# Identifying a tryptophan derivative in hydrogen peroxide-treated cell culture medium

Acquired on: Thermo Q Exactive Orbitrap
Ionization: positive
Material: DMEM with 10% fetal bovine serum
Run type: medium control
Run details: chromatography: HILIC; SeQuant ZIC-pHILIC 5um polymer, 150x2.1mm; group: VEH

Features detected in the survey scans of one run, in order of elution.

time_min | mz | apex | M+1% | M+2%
11.84 | 428.1779 | 4.6e4 | - | -
11.84 | 354.0810 | 4.5e4 | - | -
11.84 | 89.5278 | 4.4e4 | - | -
11.84 | 172.1523 | 4.3e4 | - | -
11.84 | 118.0466 | 3.6e4 | - | -
11.84 | 118.0447 | 3.2e4 | - | -
11.84 | 144.0653 | 2.7e4 | - | -
11.86 | 251.1325 | 1.4e5 | - | -
11.86 | 252.1358 | 1.1e5 | - | -
11.86 | 380.0942 | 9.7e4 | - | -
11.86 | 228.2314 | 5.3e4 | - | -
11.86 | 338.1032 | 4.9e4 | - | -
11.86 | 246.1159 | 4.1e4 | - | -
11.86 | 416.1268 | 3.2e4 | - | -
11.86 | 364.2682 | 2.7e4 | - | -
11.89 | 395.1080 | 3.3e5 | 11 | -
11.89 | 253.1391 | 2.7e5 | 17 | -
11.89 | 150.0135 | 1.1e5 | - | -
11.89 | 716.1393 | 1.1e5 | - | -
11.89 | 328.0521 | 9.6e4 | - | -
11.89 | 297.0336 | 8.7e4 | - | -
11.89 | 113.0712 | 4.8e4 | - | -
11.89 | 79.0218 | 4.7e4 | - | -
11.89 | 113.0001 | 4.5e4 | - | -
11.89 | 233.0612 | 4.4e4 | - | -
11.89 | 111.0750 | 2.7e4 | - | -
11.89 | 630.0688 | 2.7e4 | - | -
11.91 | 340.0269 | 2.9e5 | - | -
11.91 | 210.0981 | 2.6e5 | - | -
11.91 | 250.1291 | 2.5e5 | - | -
11.91 | 132.0767 | 2.4e5 | - | -
11.91 | 204.0860 | 2.2e5 | - | -
11.91 | 290.0193 | 1.9e5 | - | -
11.91 | 628.1243 | 1.6e5 | 23 | -
11.91 | 610.0943 | 1.5e5 | - | -
11.91 | 245.1123 | 1.4e5 | - | -
11.91 | 608.0876 | 1.4e5 | - | -
11.91 | 609.0911 | 1.2e5 | - | -
11.91 | 315.0576 | 1.2e5 | - | -
11.91 | 159.0762 | 1.1e5 | - | -
11.91 | 208.0914 | 8.4e4 | - | -
11.91 | 613.1040 | 7.6e4 | - | -
11.91 | 417.0901 | 7.3e4 | - | -
11.91 | 138.0548 | 7.2e4 | - | -
11.91 | 625.1140 | 6.5e4 | - | -
11.91 | 325.0420 | 5.3e4 | - | -
11.91 | 312.0013 | 5.2e4 | - | -
11.91 | 121.0875 | 5.0e4 | - | -
11.91 | 226.0493 | 4.8e4 | - | -
11.91 | 445.0601 | 4.0e4 | - | -
11.91 | 794.1635 | 4.0e4 | - | -
11.91 | 205.0813 | 3.9e4 | - | -
11.91 | 101.0713 | 3.5e4 | - | -
11.91 | 333.0785 | 3.4e4 | - | -
11.91 | 326.0455 | 3.2e4 | - | -
11.91 | 420.1614 | 3.2e4 | - | -
11.91 | 91.0296 | 2.7e4 | - | -
11.93 | 176.1028 | 3.0e5 | - | -
11.93 | 423.0776 | 9.5e4 | - | -
11.93 | 261.9736 | 6.2e4 | - | -
11.93 | 158.1285 | 5.7e4 | - | -
11.93 | 221.1166 | 5.0e4 | - | -
11.93 | 276.1433 | 4.3e4 | - | -
11.95 | 234.0242 | 2.5e5 | - | -
11.95 | 156.0413 | 5.8e4 | - | -
11.95 | 165.0491 | 5.4e4 | - | -
11.95 | 213.0396 | 4.6e4 | - | -
11.95 | 166.0263 | 3.8e4 | - | -
11.95 | 338.3407 | 3.6e4 | - | -
11.95 | 206.0927 | 2.9e4 | - | -
11.95 | 337.0397 | 2.8e4 | - | -
11.95 | 277.1790 | 2.6e4 | - | -
11.98 | 216.0138 | 1.3e5 | - | -
11.98 | 633.0798 | 9.9e4 | - | -
11.98 | 612.1010 | 9.0e4 | - | -
11.98 | 626.1173 | 6.1e4 | - | -
11.98 | 308.0900 | 5.9e4 | - | -
11.98 | 114.0665 | 5.1e4 | - | -
11.98 | 185.1138 | 4.9e4 | - | -
11.98 | 176.0929 | 4.6e4 | - | -
11.98 | 237.9956 | 4.2e4 | - | -
11.98 | 93.0453 | 3.7e4 | - | -
11.98 | 310.0968 | 3.5e4 | - | -
11.98 | 213.1589 | 3.0e4 | - | -
11.98 | 615.1532 | 3.0e4 | - | -
12.00 | 212.1511 | 1.1e5 | - | -
12.00 | 74.0607 | 8.8e4 | - | -
12.00 | 618.1636 | 5.6e4 | - | -
12.00 | 627.1208 | 5.4e4 | - | -
12.00 | 282.0341 | 5.2e4 | - | -
12.00 | 130.0499 | 5.0e4 | - | -
12.00 | 112.0509 | 3.8e4 | - | -
12.00 | 166.9798 | 3.7e4 | - | -
12.00 | 309.0934 | 3.6e4 | - | -
12.00 | 96.0449 | 3.4e4 | - | -
12.00 | 312.1037 | 3.1e4 | - | -
12.00 | 157.0736 | 3.1e4 | - | -
12.00 | 184.0360 | 2.8e4 | - | -
12.00 | 170.0963 | 2.7e4 | - | -
12.02 | 260.0522 | 2.5e5 | - | -
12.02 | 156.1116 | 5.4e4 | - | -
12.02 | 298.0959 | 3.5e4 | - | -
12.02 | 327.0680 | 3.5e4 | - | -
12.02 | 81.0453 | 2.8e4 | - | -
12.04 | 286.1517 | 1.4e5 | - | -
12.04 | 165.1264 | 5.3e4 | - | -
12.04 | 105.0744 | 2.9e4 | - | -
12.04 | 130.0862 | 2.7e4 | - | -
12.07 | 118.0864 | 1.7e5 | - | -
12.07 | 246.1554 | 1.4e5 | 11 | -
12.07 | 164.0907 | 6.5e4 | - | -
12.07 | 139.0501 | 6.2e4 | - | -
12.07 | 284.1448 | 3.4e4 | - | -
12.07 | 576.1923 | 2.6e4 | - | -
12.09 | 365.1045 | 3.3e5 | 13 | -
12.09 | 360.1490 | 1.8e5 | 15 | -
12.09 | 250.0926 | 5.2e4 | - | -
12.09 | 335.0887 | 4.3e4 | - | -
12.09 | 381.0785 | 4.3e4 | - | -
12.09 | 214.9687 | 4.1e4 | - | -
12.09 | 188.0315 | 3.4e4 | - | -
12.09 | 191.0658 | 3.3e4 | - | -
12.09 | 160.0967 | 3.1e4 | - | -
12.09 | 276.1183 | 2.9e4 | - | -
12.09 | 89.0684 | 2.7e4 | - | -
12.09 | 180.1595 | 2.7e4 | - | -
12.12 | 184.0290 | 2.9e5 | - | -
12.12 | 174.0747 | 3.4e4 | - | -
12.12 | 281.0565 | 2.9e4 | - | -
12.12 | 376.0524 | 2.8e4 | - | -
12.14 | 231.0969 | 9.4e4 | 26 | 26
12.14 | 171.0051 | 7.3e4 | - | -
12.14 | 192.9871 | 4.1e4 | - | -
12.16 | 238.1203 | 9.6e4 | - | -
12.16 | 260.0732 | 3.0e4 | - | -
12.18 | 218.1494 | 2.1e5 | 12 | -
12.18 | 228.0365 | 9.3e4 | - | -
12.18 | 236.1136 | 8.9e4 | - | -
12.18 | 235.1103 | 7.2e4 | - | -
12.18 | 184.1157 | 4.1e4 | - | -
12.18 | 234.1070 | 3.2e4 | - | -
12.21 | 240.1270 | 1.7e5 | - | -
12.21 | 214.0138 | 8.9e4 | - | -
12.21 | 237.1169 | 5.0e4 | - | -
12.21 | 239.1237 | 3.4e4 | - | -
12.21 | 149.0307 | 3.0e4 | - | -
12.21 | 276.1658 | 2.8e4 | - | -
12.21 | 178.0586 | 2.6e4 | - | -
12.23 | 100.0221 | 6.2e4 | - | -
12.23 | 218.0209 | 6.2e4 | - | -
12.23 | 195.0422 | 4.9e4 | - | -
12.23 | 235.9956 | 3.8e4 | - | -
12.23 | 215.2225 | 3.5e4 | - | -
12.25 | 150.0340 | 2.0e5 | - | -
12.25 | 199.0490 | 3.5e4 | - | -
12.25 | 195.0357 | 3.3e4 | - | -
12.27 | 103.0257 | 2.7e4 | - | -
12.27 | 98.0605 | 2.6e4 | - | -
12.30 | 157.0800 | 2.6e5 | - | -
12.30 | 233.9142 | 8.8e4 | - | -
12.30 | 134.0812 | 5.3e4 | - | -
12.30 | 136.0618 | 4.9e4 | - | -
12.30 | 240.1085 | 3.5e4 | - | -
12.30 | 162.9288 | 3.3e4 | - | -
12.30 | 145.0133 | 3.1e4 | - | -
12.32 | 166.9799 | 3.9e4 | - | -
12.32 | 96.9578 | 3.5e4 | - | -
12.32 | 148.0715 | 2.7e4 | - | -
12.34 | 184.1195 | 1.5e5 | - | -
12.36 | 275.1704 | 6.7e4 | - | -
12.36 | 280.1872 | 5.5e4 | - | -
12.36 | 144.9274 | 3.2e4 | - | -
12.36 | 203.9551 | 2.8e4 | - | -
12.39 | 184.1178 | 1.8e5 | - | -
12.39 | 282.1174 | 3.9e4 | - | -
12.39 | 172.0713 | 3.3e4 | - | -
12.39 | 304.0994 | 3.2e4 | - | -
12.41 | 158.1538 | 2.4e5 | - | -
12.43 | 122.0814 | 1.1e5 | - | -
12.43 | 196.0090 | 9.2e4 | - | -
12.43 | 212.0384 | 7.0e4 | - | -
12.43 | 120.9725 | 4.0e4 | - | -
12.43 | 582.2721 | 3.3e4 | - | -
12.43 | 428.0360 | 2.6e4 | - | -
12.43 | 194.0025 | 2.6e4 | - | -
12.46 | 203.2226 | 2.9e5 | 8 | -
12.46 | 406.1883 | 1.5e5 | 31 | -
12.46 | 137.9839 | 6.3e4 | 17 | -
12.48 | 146.1651 | 6.6e4 | - | -
12.50 | 128.9536 | 3.1e5 | - | -
12.50 | 124.0421 | 7.6e4 | - | -
12.52 | 95.0609 | 1.6e5 | - | -
12.52 | 600.2826 | 7.0e4 | 27 | -
12.52 | 263.1454 | 5.4e4 | - | -
12.52 | 327.0683 | 3.7e4 | - | -
12.52 | 186.9435 | 3.1e4 | - | -
12.55 | 262.1502 | 1.3e5 | 9 | -
12.55 | 397.1831 | 3.9e4 | - | -
12.55 | 245.0375 | 3.2e4 | - | -
12.57 | 338.0754 | 2.6e5 | 8 | -
12.59 | 184.0285 | 1.4e5 | - | -
12.59 | 249.0445 | 5.0e4 | - | -
12.59 | 230.0825 | 3.0e4 | - | -
12.62 | 184.1192 | 1.3e5 | - | -
12.62 | 106.1068 | 4.5e4 | - | -
12.62 | 106.0665 | 4.2e4 | - | -
12.64 | 250.0502 | 2.2e5 | 7 | -
12.64 | 98.9847 | 9.2e4 | - | -
12.64 | 395.0018 | 4.0e4 | - | -
12.64 | 373.0286 | 3.9e4 | - | -
12.64 | 194.1018 | 3.2e4 | - | -
12.64 | 265.1683 | 2.9e4 | - | -
12.64 | 165.0501 | 2.9e4 | - | -
12.66 | 234.1442 | 7.9e4 | - | -
12.66 | 414.0464 | 4.9e4 | - | -
12.66 | 243.0258 | 3.7e4 | - | -
12.66 | 261.1549 | 3.2e4 | 23 | -
12.68 | 88.0763 | 3.6e5 | - | -
12.68 | 379.0367 | 2.2e5 | 9 | -
12.68 | 293.0834 | 1.3e5 | 8 | -
12.68 | 101.1078 | 6.0e4 | - | -
12.68 | 379.0248 | 4.8e4 | 21 | -
12.68 | 691.1224 | 4.0e4 | - | -
12.68 | 283.0180 | 3.7e4 | - | -
12.68 | 261.0362 | 3.6e4 | - | -
12.68 | 413.0501 | 3.0e4 | - | -
12.68 | 401.0188 | 2.8e4 | - | -
12.68 | 145.0143 | 2.8e4 | - | -
12.71 | 309.1647 | 5.8e4 | - | -
12.71 | 156.0415 | 3.3e4 | - | -
12.71 | 573.2221 | 2.9e4 | - | -
12.71 | 280.1873 | 2.6e4 | - | -
12.75 | 204.1338 | 8.5e4 | - | -
12.75 | 122.0065 | 6.9e4 | 14 | 13
12.75 | 106.1061 | 5.3e4 | - | -
12.85 | 180.9991 | 6.4e4 | - | -
12.85 | 161.0240 | 2.6e4 | - | -
12.87 | 183.0060 | 2.3e5 | - | -
12.87 | 124.0413 | 7.6e4 | - | -
12.87 | 178.9924 | 4.8e4 | - | -
12.87 | 204.9875 | 4.1e4 | - | -
12.87 | 224.0195 | 3.3e4 | - | -
12.87 | 259.0415 | 3.2e4 | - | -
12.87 | 179.9958 | 3.0e4 | - | -
12.89 | 315.1291 | 6.7e4 | - | -
12.89 | 337.1110 | 5.8e4 | - | -
12.91 | 232.1398 | 1.8e5 | 8 | -
12.93 | 184.0266 | 7.3e4 | - | -
12.93 | 208.0914 | 3.5e4 | - | -
12.96 | 232.0800 | 6.5e4 | - | -
12.98 | 210.0982 | 1.2e5 | - | -
12.98 | 205.0815 | 3.8e4 | - | -
13.00 | 212.0380 | 6.8e4 | - | -
13.00 | 273.0361 | 5.1e4 | - | -
13.03 | 193.0943 | 7.5e4 | - | -
13.03 | 259.0094 | 3.5e4 | - | -
13.05 | 300.0358 | 3.6e4 | - | -
13.07 | 309.1773 | 6.9e4 | - | -
13.07 | 268.1021 | 5.0e4 | - | -
13.07 | 262.1501 | 3.8e4 | - | -
13.07 | 304.1607 | 2.8e4 | - | -
13.09 | 184.0272 | 9.3e4 | - | -
13.09 | 198.0270 | 6.7e4 | - | -
13.12 | 223.0740 | 1.6e5 | 8 | -
13.12 | 425.0451 | 1.2e5 | - | -
13.12 | 276.1546 | 6.5e4 | 25 | -
13.12 | 489.1321 | 4.3e4 | - | -
13.12 | 105.0428 | 4.1e4 | - | -
13.12 | 422.0351 | 3.9e4 | - | -
13.12 | 423.0383 | 3.8e4 | - | -
13.12 | 424.0418 | 3.1e4 | - | -
13.14 | 383.1150 | 3.3e5 | 14 | -
13.14 | 408.0186 | 2.4e5 | 8 | -
13.14 | 244.0661 | 2.0e5 | 5 | 15
13.14 | 585.0915 | 1.7e5 | - | -
13.14 | 584.0880 | 1.6e5 | - | -
13.14 | 586.0948 | 1.5e5 | - | -
13.14 | 592.0534 | 1.3e5 | 16 | -
13.14 | 383.1031 | 1.2e5 | 20 | 16
13.14 | 184.1179 | 1.2e5 | - | -
13.14 | 281.0291 | 1.1e5 | - | -
13.14 | 281.1713 | 1.1e5 | - | -
13.14 | 260.0434 | 1.1e5 | 8 | -
13.14 | 399.0802 | 9.4e4 | 14 | -
13.14 | 243.0319 | 9.1e4 | - | -
13.14 | 301.0697 | 8.9e4 | 18 | -
13.14 | 212.1499 | 8.5e4 | - | -
13.14 | 219.0260 | 8.4e4 | - | -
13.14 | 405.0085 | 7.3e4 | - | -
13.14 | 406.0119 | 7.1e4 | - | -
13.14 | 285.0923 | 6.8e4 | - | -
13.14 | 290.0748 | 6.0e4 | - | -
13.14 | 407.0153 | 5.6e4 | - | -
13.14 | 307.0253 | 4.4e4 | - | -
13.14 | 589.0435 | 4.3e4 | - | -
13.14 | 590.0466 | 4.1e4 | - | -
13.14 | 614.0357 | 4.1e4 | - | -
13.14 | 591.0500 | 3.6e4 | - | -
13.14 | 276.0736 | 3.0e4 | - | -
13.14 | 385.0026 | 2.7e4 | - | -
13.17 | 446.1263 | 3.3e4 | - | -
13.17 | 279.1644 | 3.0e4 | - | -
13.19 | 193.0726 | 5.3e4 | - | -
13.19 | 203.0008 | 4.9e4 | - | -
13.19 | 203.1059 | 4.3e4 | - | -
13.21 | 195.0794 | 1.9e5 | - | -
13.21 | 191.0658 | 7.4e4 | - | -
13.21 | 202.9990 | 4.4e4 | - | -
13.21 | 225.0339 | 3.1e4 | - | -
13.21 | 192.0693 | 2.8e4 | - | -
13.23 | 217.0611 | 5.2e4 | - | -
13.26 | 323.0105 | 3.1e4 | - | -
13.28 | 295.1426 | 6.5e4 | - | -
13.28 | 145.0140 | 3.0e4 | - | -
13.30 | 184.1194 | 6.5e4 | - | -
13.33 | 180.0442 | 9.2e4 | - | -
13.35 | 176.0374 | 3.2e4 | - | -
13.37 | 128.9536 | 2.1e5 | - | -
13.40 | 161.1282 | 6.0e4 | - | -
13.42 | 337.1709 | 3.0e5 | 11 | -
13.42 | 235.9123 | 7.7e4 | - | -
13.44 | 347.1792 | 3.1e5 | 5 | -
13.44 | 145.9854 | 8.1e4 | - | -
13.44 | 144.9504 | 3.0e4 | - | -
13.47 | 295.1493 | 6.7e4 | - | -
13.47 | 180.0603 | 5.3e4 | - | -
13.47 | 134.0449 | 4.6e4 | - | -
13.47 | 135.0482 | 3.5e4 | - | -
13.50 | 138.0582 | 2.6e5 | - | -
13.50 | 201.0389 | 2.0e5 | - | -
13.50 | 309.1648 | 2.0e5 | 13 | -
13.50 | 199.0322 | 1.2e5 | - | -
13.50 | 179.0571 | 1.1e5 | - | -
13.50 | 200.0354 | 7.6e4 | - | -
13.50 | 136.0515 | 7.2e4 | - | -
13.50 | 177.0504 | 7.1e4 | - | -
13.50 | 317.1790 | 6.7e4 | - | -
13.50 | 219.0195 | 3.3e4 | - | -
13.50 | 137.0549 | 2.7e4 | - | -
13.50 | 433.1076 | 2.6e4 | - | -
13.52 | 430.1045 | 1.9e5 | 14 | -
13.52 | 454.0932 | 1.5e5 | - | -
13.52 | 458.1001 | 1.2e5 | - | -
13.52 | 427.0943 | 9.1e4 | - | -
13.52 | 406.1884 | 8.8e4 | 33 | -
13.52 | 202.0421 | 8.6e4 | - | -
13.52 | 283.0181 | 6.3e4 | - | -
13.52 | 261.0362 | 6.3e4 | - | -
13.52 | 428.0980 | 5.9e4 | - | -
13.52 | 278.0627 | 5.3e4 | - | -
13.52 | 429.1011 | 4.9e4 | - | -
13.52 | 178.0537 | 4.7e4 | - | -
13.52 | 452.0862 | 4.5e4 | - | -
13.54 | 139.0501 | 6.0e4 | - | -
13.54 | 431.1004 | 4.2e4 | - | -
13.56 | 243.0258 | 5.4e4 | - | -
13.56 | 225.0151 | 3.9e4 | - | -
13.59 | 442.1460 | 5.6e4 | 24 | -
13.59 | 456.0935 | 2.8e4 | - | -
13.63 | 137.9838 | 5.9e4 | - | -
13.63 | 464.1282 | 2.8e4 | - | -
13.70 | 203.0062 | 1.0e5 | - | -
13.70 | 223.9540 | 2.8e4 | - | -
13.73 | 254.9380 | 2.6e4 | - | -
13.75 | 142.9480 | 2.7e5 | - | -
13.75 | 141.0508 | 2.3e5 | 10 | -
13.75 | 220.9249 | 1.0e5 | - | -
13.77 | 176.9613 | 1.2e5 | - | -
13.77 | 217.9497 | 5.2e4 | - | -
13.77 | 120.9725 | 3.3e4 | - | -
13.77 | 276.9200 | 2.6e4 | - | -
13.79 | 218.9837 | 8.1e4 | - | -
13.79 | 122.0065 | 5.6e4 | - | -
13.79 | 262.9061 | 3.3e4 | - | -
13.79 | 242.9066 | 3.0e4 | - | -
13.79 | 300.8910 | 3.0e4 | - | -
13.84 | 201.9722 | 3.6e4 | - | -
13.86 | 164.9299 | 7.5e4 | - | -
13.86 | 317.0961 | 3.7e4 | - | -
13.86 | 328.0850 | 2.8e4 | - | -
13.86 | 96.9578 | 2.6e4 | - | -
13.91 | 367.0788 | 6.4e4 | - | -
13.93 | 345.0969 | 3.5e5 | 4 | 4
13.93 | 295.1144 | 3.0e5 | 5 | -
13.93 | 343.0901 | 9.0e4 | 22 | -
13.93 | 313.1246 | 8.5e4 | - | -
13.93 | 293.1075 | 8.0e4 | 20 | -
13.93 | 124.0413 | 7.4e4 | - | -
13.93 | 198.9430 | 7.3e4 | - | -
13.93 | 340.0801 | 4.3e4 | - | -
13.93 | 290.0975 | 3.1e4 | - | -
13.96 | 164.9205 | 5.1e4 | - | -
13.96 | 309.0937 | 3.7e4 | - | -
13.96 | 261.0363 | 3.2e4 | - | -
13.98 | 142.9386 | 1.3e5 | - | -
13.98 | 212.0398 | 7.0e4 | - | -
13.98 | 184.0287 | 4.9e4 | - | -
13.98 | 248.6613 | 4.4e4 | - | -
13.98 | 248.1597 | 3.0e4 | - | -
13.98 | 262.8871 | 2.7e4 | - | -
